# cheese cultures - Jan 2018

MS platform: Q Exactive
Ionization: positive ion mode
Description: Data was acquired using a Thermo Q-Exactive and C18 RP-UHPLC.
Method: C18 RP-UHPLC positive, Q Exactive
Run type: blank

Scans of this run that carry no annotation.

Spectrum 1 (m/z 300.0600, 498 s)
300.061 100
285.027 52
235.895 38
91.057 14
230.885 14
253.881 13
236.036 13
283.027 11
253.906 11
104.083 10
58.888 8

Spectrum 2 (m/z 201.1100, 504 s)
119.957 100
117.960 57
137.968 39
118.960 34
135.970 22
136.972 18
78.931 14
155.975 12
114.956 11
160.984 10
161.095 7
177.957 6
76.933 6
178.959 5
74.097 5
75.100 5
160.087 5
159.158 4
153.959 4
158.986 3
78.927 3

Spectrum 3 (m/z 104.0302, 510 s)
58.066 100
60.958 4
59.061 3

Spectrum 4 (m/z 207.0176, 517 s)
115.964 100
133.975 33
184.001 12
156.991 10
165.991 7
84.960 5
116.973 4
207.018 2

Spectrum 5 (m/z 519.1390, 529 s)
299.061 100
167.056 50
91.057 32
149.045 19
344.977 15
73.047 15
300.062 14
281.051 12
239.095 10
283.030 8
415.037 8
359.029 7
225.043 6
223.064 4
168.055 4
114.073 3
221.085 3
345.977 3

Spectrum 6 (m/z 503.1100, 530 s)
299.061 100
167.056 59
91.057 36
149.045 26
300.063 17
239.095 16
344.977 14
73.047 12
281.050 12
415.034 9
283.031 5
114.073 4
359.029 4
438.187 3
359.899 3
126.141 2

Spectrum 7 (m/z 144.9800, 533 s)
121.966 100
62.929 19
103.956 12
144.982 12
120.965 3

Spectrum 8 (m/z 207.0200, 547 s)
115.964 100
133.975 32
184.001 12
156.991 10
165.991 7
116.973 4
207.017 2

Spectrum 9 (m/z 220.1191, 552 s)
156.970 100
155.933 33
138.959 31
113.964 16
179.985 15
137.923 14
131.974 8
174.980 8
178.950 7
72.937 7
155.975 6
179.093 3
162.103 3
137.107 3
178.096 3
179.117 3
115.943 3
160.087 3
90.947 3
137.071 2
129.981 2
162.091 2
124.087 2

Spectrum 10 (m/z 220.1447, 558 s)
156.969 100
155.933 38
138.959 31
137.923 26
220.144 18
113.964 15
179.986 13
155.975 10
178.950 10
179.093 9
162.103 9
174.980 8
131.974 8
178.134 7
90.948 5
72.937 5
162.066 4
178.096 4
161.108 4
203.093 4
59.061 4
137.913 3
178.109 3
161.083 3
137.109 3
129.980 3
173.944 3
124.086 3
138.102 2
159.976 2
202.134 2
175.098 2
156.935 2
120.053 2
135.137 2

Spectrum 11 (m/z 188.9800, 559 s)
149.023 100
148.087 15
172.087 13
121.028 5
120.965 5
118.949 5
107.060 4
136.960 3
149.083 3
147.092 3
149.071 2
119.957 2
121.973 2

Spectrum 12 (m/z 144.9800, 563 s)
121.966 100
62.929 16
144.982 12
103.955 11

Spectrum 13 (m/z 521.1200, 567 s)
299.061 100
223.064 64
225.043 58
300.062 16
167.055 14
481.283 13
91.057 12
281.050 12
227.023 8
224.065 8
149.045 6
73.047 6
226.044 5
177.054 5
283.031 5
418.995 5

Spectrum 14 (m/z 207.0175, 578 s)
115.964 100
133.975 33
184.001 13
156.991 11
165.991 8
116.973 4
165.114 4
207.018 2

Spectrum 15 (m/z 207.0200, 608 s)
115.964 100
133.975 32
184.001 12
156.991 11
165.991 7
165.114 4
116.973 4
207.017 3

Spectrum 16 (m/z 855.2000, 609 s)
91.057 100
357.067 35
73.047 32
301.059 26
361.028 23
358.067 22
287.006 22
167.055 20
356.072 18
373.102 15
355.067 10
92.057 9
300.061 8
286.011 8
169.053 7
93.054 6
360.024 6
431.088 5
362.027 5
302.056 5
413.849 5
285.005 5
225.043 5
770.474 5
168.054 5
103.983 4
196.823 4
94.985 4
130.090 4
60.898 4

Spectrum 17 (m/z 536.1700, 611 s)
299.061 100
167.055 45
91.057 24
149.045 21
300.062 16
73.047 13
281.051 11
239.095 11
344.976 11
415.036 8
359.028 7
283.030 6
223.064 6
225.043 6
221.084 3
168.056 3
345.976 2
114.073 2
503.107 2

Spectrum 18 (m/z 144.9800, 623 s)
121.966 100
62.929 17
144.982 13
103.955 11

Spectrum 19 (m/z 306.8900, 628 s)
90.977 100
167.993 30
170.030 22
83.086 6
238.908 4
62.982 4
225.836 4
182.969 4
63.984 3
105.070 3
50.915 3

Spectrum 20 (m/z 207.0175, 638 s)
115.964 100
133.975 33
184.001 12
156.991 10
165.991 8
165.113 5
116.973 4
207.018 3
166.097 2

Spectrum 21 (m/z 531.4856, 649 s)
531.485 100
90.977 31
158.964 6
226.952 5
73.028 4
295.094 3
98.917 3
62.986 3

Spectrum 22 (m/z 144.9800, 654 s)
121.966 100
62.929 17
144.982 13
103.955 12

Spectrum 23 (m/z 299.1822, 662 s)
299.182 100
253.177 10
162.998 10
90.977 3
50.998 2
203.054 2
57.975 2
83.903 1

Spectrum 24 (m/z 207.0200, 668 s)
115.964 100
133.975 35
184.001 12
156.991 10
165.991 8
165.113 5
116.973 4
207.018 2
148.087 2

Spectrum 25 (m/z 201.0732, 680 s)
90.977 100
201.074 48
117.959 10
159.157 9
64.978 8
75.100 8
74.097 8
91.980 6
135.970 6
178.004 5
121.851 5
94.988 4

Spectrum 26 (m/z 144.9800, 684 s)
121.966 100
62.929 18
144.982 13
103.955 12

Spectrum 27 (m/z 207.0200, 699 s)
115.964 100
133.975 37
184.002 12
156.991 9
165.991 7
165.113 4
116.972 4
138.980 2

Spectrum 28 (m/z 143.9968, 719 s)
79.018 100
88.023 28
70.013 28
121.966 12
56.965 12
122.019 11
84.960 7
81.014 3
61.008 2
91.028 2
102.034 2
60.958 2

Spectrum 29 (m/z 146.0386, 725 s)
122.019 100
123.964 27
121.966 17
97.008 9
124.015 8
81.014 7
123.023 6
128.951 5
90.020 4
64.928 4
62.929 3
105.954 3
104.008 3
78.997 2

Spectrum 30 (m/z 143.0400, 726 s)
79.018 100
88.023 35
70.013 24
120.023 23
56.965 9
84.960 9
97.007 5
60.958 2
61.008 2
102.013 2

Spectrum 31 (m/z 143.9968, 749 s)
84.960 100
122.019 71
120.024 47
102.970 19
79.018 18
97.008 14
88.023 9
121.966 7
120.981 7
56.965 4
70.013 3
102.013 3
78.997 3
126.955 2
